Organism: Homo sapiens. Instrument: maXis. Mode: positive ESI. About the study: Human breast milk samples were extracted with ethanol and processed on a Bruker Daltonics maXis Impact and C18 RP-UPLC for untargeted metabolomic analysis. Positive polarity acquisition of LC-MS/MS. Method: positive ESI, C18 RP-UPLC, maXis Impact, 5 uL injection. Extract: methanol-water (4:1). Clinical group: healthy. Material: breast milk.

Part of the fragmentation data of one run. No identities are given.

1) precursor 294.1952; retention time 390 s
MZ = 109.0996,112.0297,131.0011,149.0149,167.0229,201.1825,220.1199,223.0476,239.1281,257.1442,258.1498,273.1378,275.1538,276.1568
relative abundance = 7.5,10.5,45.2,27.2,28.1,7.0,5.0,20.4,17.5,35.5,5.8,9.5,100.0,23.1

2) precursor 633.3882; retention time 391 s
MZ = 239.1297,257.1446,275.1527,276.1562,293.1632,294.1590,313.1711,331.1798,332.1832,349.1855,359.1741,377.1887,378.1896,495.3240
relative abundance = 9.8,17.6,100.0,22.2,25.7,8.4,33.3,38.4,9.8,10.7,36.9,34.0,9.8,6.8

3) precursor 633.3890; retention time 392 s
MZ = 239.1356,257.1394,275.1515,276.1530,293.1651,311.1713,313.1684,314.1687,331.1794,332.1820,349.1937,359.1715,360.1745,377.1862
relative abundance = 13.2,29.9,100.0,13.8,37.5,14.3,27.5,10.5,44.9,10.7,14.0,83.3,12.7,38.4

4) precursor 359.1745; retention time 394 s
MZ = 157.0985,167.0160,201.1807,205.0759,239.1334,240.1305,257.1431,265.1580,275.0917,275.1506,276.1506,279.1019,293.1622,301.1533
relative abundance = 5.1,5.2,6.1,5.4,19.0,5.2,22.5,5.5,6.5,100.0,12.8,5.1,42.2,7.1

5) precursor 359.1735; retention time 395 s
MZ = 149.0124,167.0227,173.0031,212.0826,239.1347,257.1415,258.1466,275.1540,276.1557,278.2700,281.9215,293.1653,311.1732,357.2621
relative abundance = 11.3,7.6,8.4,7.9,10.1,32.2,12.5,100.0,33.6,8.0,8.6,29.0,23.8,14.1

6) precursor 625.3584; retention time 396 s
MZ = 257.1482,275.1528,331.1819,339.2902,393.9727,413.9815,455.9944,475.9922,477.9915,540.0065,541.0123,558.0195,622.0292,623.0316
relative abundance = 4.2,10.4,3.7,6.3,4.9,3.3,3.3,4.0,8.3,19.9,6.5,4.7,100.0,32.6

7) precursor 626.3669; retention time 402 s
MZ = 154.0850,172.0946,220.0386,234.0496,323.2171,339.2897,340.2926,394.9717,541.0068,554.3125,559.0167,572.3505,623.0322,624.0323
relative abundance = 9.4,16.1,9.0,20.2,27.3,72.1,19.4,10.2,14.2,8.7,14.5,14.4,100.0,21.9

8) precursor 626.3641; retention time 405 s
MZ = 125.0237,220.0376,339.2875,340.2930,352.9717,414.9762,496.0096,529.6133,540.0043,541.0178,554.3185,572.3391,623.0301,624.0328
relative abundance = 6.5,7.5,30.6,9.6,8.2,6.9,7.7,7.6,7.4,18.5,7.1,6.5,100.0,27.2

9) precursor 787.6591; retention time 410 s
MZ = 122.0631,159.0740,175.0766,184.0732,185.0772,341.3083,436.9992,456.9468,510.9315,601.5186,603.5264,604.5284,605.5479,673.4768
relative abundance = 7.0,5.9,6.4,100.0,11.7,6.0,7.3,5.3,5.2,8.3,16.7,5.7,12.0,5.1

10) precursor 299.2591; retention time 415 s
MZ = 123.1156,133.0293,134.0352,211.1023,213.1626,239.1304,257.1400,259.1739,275.1516,276.1606,277.1849,282.1325,293.1613,294.1668
relative abundance = 6.6,10.6,6.7,5.1,6.2,30.9,30.2,5.2,100.0,13.4,12.8,5.2,30.3,6.8

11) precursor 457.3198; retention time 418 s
MZ = 239.1323,240.1339,257.1418,258.1454,275.1530,276.1573,277.1862,293.1640,294.1652,311.1727
relative abundance = 16.0,2.7,22.1,3.4,100.0,12.4,4.8,35.4,3.5,5.1

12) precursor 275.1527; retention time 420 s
MZ = 102.9696,128.9954,141.0322,185.0888,187.9986,239.1305,240.1375,241.1281,241.1690,257.1425,257.2943,258.1484,269.0273,275.1528
relative abundance = 1.8,1.8,1.6,2.0,1.7,13.6,4.0,1.6,2.3,29.6,2.2,6.8,1.9,100.0

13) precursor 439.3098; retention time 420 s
MZ = 156.9556,239.1297,257.1425,258.1445,275.1542,276.1590,293.1642,294.1644
relative abundance = 2.1,19.3,28.3,5.1,100.0,14.6,44.3,7.7

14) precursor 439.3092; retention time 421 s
MZ = 227.1985,239.1325,240.1376,257.1437,258.1487,275.1532,276.1556,293.1639,295.1703,296.6970,311.1727,316.1777,437.1844
relative abundance = 3.2,15.7,4.1,31.6,2.2,100.0,10.5,26.8,2.4,2.2,3.8,2.2,3.1

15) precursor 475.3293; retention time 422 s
MZ = 239.1300,241.1413,257.1420,258.1497,275.1535,276.1550,277.1587,293.1653,295.1645,311.1721,457.3282,475.3295
relative abundance = 9.1,2.0,17.0,2.4,100.0,7.4,4.9,32.8,2.1,6.6,3.6,2.6

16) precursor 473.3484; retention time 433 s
MZ = 112.0270,149.0141,167.0222,217.1265,223.0495,267.1642,285.1734,303.1854,304.1867,321.1958,322.2238,322.7271,359.2092,377.2206
relative abundance = 17.5,21.1,33.0,61.8,92.6,23.9,36.3,100.0,23.4,20.1,54.7,30.9,74.9,43.1

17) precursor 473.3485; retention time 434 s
MZ = 112.0283,149.0119,167.0221,217.1278,223.0485,267.1617,285.1738,303.1830,304.1858,322.2267,322.7256,359.2121,360.2124,377.2229
relative abundance = 26.2,34.9,29.3,60.0,85.3,24.4,31.4,100.0,19.5,59.8,33.0,47.7,17.2,56.8

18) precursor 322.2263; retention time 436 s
MZ = 112.0281,123.1152,131.0007,149.0111,167.0237,223.0484,267.1627,268.1703,285.1729,285.2335,301.1674,303.1867,304.1899,305.1874
relative abundance = 13.9,4.6,44.7,12.9,18.0,24.7,25.4,6.3,32.2,5.7,6.3,100.0,13.3,6.5

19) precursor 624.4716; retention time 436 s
MZ = 217.1268,223.0499,303.1847,322.2263,322.7263,325.2347,326.2361,359.2136,377.2222,393.9724,477.9937,540.0058,558.0168,622.0288
relative abundance = 6.4,3.9,3.6,20.4,9.6,93.0,8.3,4.1,4.0,3.1,4.5,10.5,3.9,100.0

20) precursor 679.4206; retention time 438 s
MZ = 184.0738,267.1654,285.1758,303.1851,304.1906,321.1920,341.1986,342.1957,359.2090,360.2124,375.2472,377.2231,551.3989,569.4063
relative abundance = 14.4,23.2,23.5,100.0,19.2,17.1,27.2,8.9,49.8,9.7,29.7,21.5,10.3,29.8

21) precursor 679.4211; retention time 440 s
MZ = 267.1623,285.1731,303.1838,304.1876,321.1962,341.2016,359.2094,375.2532,377.1760,377.2163,569.4093,570.4127,587.4224,643.4456
relative abundance = 9.9,27.5,100.0,14.5,19.7,22.9,31.5,19.8,10.2,15.2,24.9,12.9,6.9,9.1

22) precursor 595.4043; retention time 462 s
MZ = 301.2045,317.1793,318.1833,335.1900,336.1919,337.1987,353.1994
relative abundance = 4.6,74.7,12.6,100.0,19.3,3.0,2.8

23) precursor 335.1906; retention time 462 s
MZ = 131.0000,140.9881,157.0159,163.0056,165.0070,169.0223,170.9975,174.9883,176.9932,189.0088,317.1792,318.1837,333.1592,335.1902
relative abundance = 21.9,17.4,14.5,12.8,15.1,16.5,13.7,26.4,12.3,15.1,100.0,23.8,18.8,85.5

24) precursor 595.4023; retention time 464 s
MZ = 301.2016,317.1797,318.1809,319.1526,335.1898,336.1914,337.1997
relative abundance = 3.9,94.3,16.0,2.3,100.0,16.7,4.6

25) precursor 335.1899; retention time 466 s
MZ = 140.9823,154.9982,157.0153,165.0114,167.0063,170.9994,175.1498,187.0042,189.0080,191.0016,217.0293,317.1786,318.1760,335.1878
relative abundance = 15.4,25.5,15.7,13.5,13.5,11.4,13.1,12.6,42.0,13.2,15.4,100.0,25.3,87.3

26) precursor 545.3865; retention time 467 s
MZ = 140.0698,149.0155,302.2108,317.1794,317.2544,318.1848,319.1927,335.1883,336.1869,337.1911,337.2206,353.1993,486.1239,528.4754
relative abundance = 4.3,3.0,3.8,100.0,3.0,14.7,3.3,81.0,12.5,8.1,6.7,4.2,3.6,4.8

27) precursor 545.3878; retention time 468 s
MZ = 143.9857,240.9541,301.2028,303.2616,317.1775,318.1799,318.2959,335.1883,335.2394,336.1934,337.2083,404.2973
relative abundance = 2.2,2.5,3.3,2.3,100.0,15.3,2.3,97.0,4.2,17.8,2.3,2.0

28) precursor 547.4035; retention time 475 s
MZ = 293.1768,294.1862,311.1893,311.2866,312.1905,313.2212,329.2013,330.2008,331.2102,528.4701
relative abundance = 31.6,5.3,100.0,2.5,15.6,2.6,66.4,11.1,4.1,2.6

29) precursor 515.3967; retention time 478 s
MZ = 112.0280,131.0010,223.0475,231.1422,240.1503,295.1923,313.2055,313.2729,331.2190,332.2251,350.2554,350.7607,387.2424,405.2533
relative abundance = 46.2,24.1,82.5,35.2,24.2,26.6,53.9,29.7,86.5,22.1,100.0,41.7,55.1,31.6

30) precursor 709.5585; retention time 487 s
MZ = 353.2665,354.2699,379.2822,380.2849,381.2889
relative abundance = 43.1,7.0,100.0,20.7,2.5

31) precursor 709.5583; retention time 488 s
MZ = 353.2668,354.2677,379.2820,380.2854,381.2920
relative abundance = 44.2,8.0,100.0,20.4,3.4

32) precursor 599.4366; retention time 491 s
MZ = 319.1966,320.1982,321.2260,322.2316,337.2042,338.2092,339.2177,355.2150,356.2318
relative abundance = 32.6,4.4,5.1,2.5,100.0,23.4,2.5,14.7,2.4

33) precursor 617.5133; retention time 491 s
MZ = 188.0139,189.0060,333.1534,334.1576,335.1638,336.1676,337.1698,339.2271,339.2958,351.1615,353.1749,477.9927,540.0051,617.5137
relative abundance = 8.7,10.6,10.5,16.1,63.6,12.4,53.2,9.2,7.5,13.5,16.1,9.4,32.8,100.0

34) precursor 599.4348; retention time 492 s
MZ = 319.1968,320.1955,321.2289,337.2059,338.2100,339.2272,355.2168,356.2191
relative abundance = 21.2,4.5,2.2,100.0,19.6,3.9,11.8,4.8

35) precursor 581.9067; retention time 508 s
MZ = 144.0780,162.9079,166.0962,177.1145,178.1093,200.8490,233.0798,239.0681,242.1004,283.2640,309.1855,326.2216,333.1880,377.3261
relative abundance = 41.9,38.9,46.8,54.3,70.8,36.0,35.6,38.9,41.2,36.3,34.8,69.3,100.0,36.0

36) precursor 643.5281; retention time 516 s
MZ = 91.0575,129.1289,184.0737,298.1622,339.2222,339.2950,340.2983,361.2691,395.2809,501.1134,641.0583,641.4321,641.9468,643.5303
relative abundance = 4.5,4.8,5.9,5.5,9.1,7.4,6.1,9.8,5.0,5.2,5.1,14.1,12.7,100.0

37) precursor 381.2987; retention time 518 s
MZ = 130.9994,140.9896,142.9994,153.0210,157.0196,170.9951,174.9907,185.0122,187.0068,189.0050,191.0009,199.0275,203.0206,381.2964
relative abundance = 41.5,23.6,29.7,37.5,31.0,40.1,79.5,78.2,25.3,100.0,23.7,35.7,49.1,29.3

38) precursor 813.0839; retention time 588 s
MZ = 175.1349,184.0721,233.1729,291.2143,371.2524,389.2559,447.2925,505.3323,561.3652,563.3784,564.3868,620.3973,621.4241,737.4916
relative abundance = 26.7,100.0,26.4,18.8,15.0,46.7,16.6,27.5,15.9,15.4,18.9,17.8,16.1,14.4

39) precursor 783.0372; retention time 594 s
MZ = 87.0455,99.0811,117.0901,175.1353,184.0749,185.0780,203.1258,341.1872,417.2549,475.2885,531.3217,533.3213,589.3557,591.3654
relative abundance = 11.4,8.5,12.3,11.2,100.0,14.3,10.1,8.4,9.1,14.2,9.9,12.1,8.4,18.4

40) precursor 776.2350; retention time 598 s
MZ = 167.0540,223.0623,225.0445,285.0109,299.0617,341.0212,355.0708,356.0726,357.0664,359.0284,360.0296,371.1001,373.0828,429.0872
relative abundance = 17.8,41.4,33.4,20.2,72.8,20.1,100.0,26.6,19.2,55.6,20.7,32.6,20.9,25.9

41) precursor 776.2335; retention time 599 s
MZ = 167.0531,223.0641,225.0435,281.0537,285.0104,299.0634,355.0695,356.0751,357.0660,359.0316,360.0292,371.1029,373.0862,429.0894
relative abundance = 20.4,59.1,23.0,23.2,29.6,75.5,100.0,36.5,22.5,70.9,25.0,38.3,20.8,25.7

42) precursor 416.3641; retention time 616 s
MZ = 122.0720,123.0825,125.0938,135.0810,138.0658,150.0676,151.0757,152.0819,177.0921,191.1081,192.1112,205.1192,373.3130,416.3660
relative abundance = 7.6,4.7,2.6,8.9,3.2,23.5,100.0,18.9,4.3,17.1,3.2,2.8,5.0,24.0

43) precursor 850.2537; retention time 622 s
MZ = 223.0644,225.0423,281.0539,285.0119,299.0610,300.0714,355.0696,356.0669,357.0742,359.0286,360.0334,371.1001,373.0809,429.0894
relative abundance = 24.7,12.1,21.2,17.0,47.7,15.1,100.0,28.2,20.1,28.5,14.5,51.1,27.9,31.5
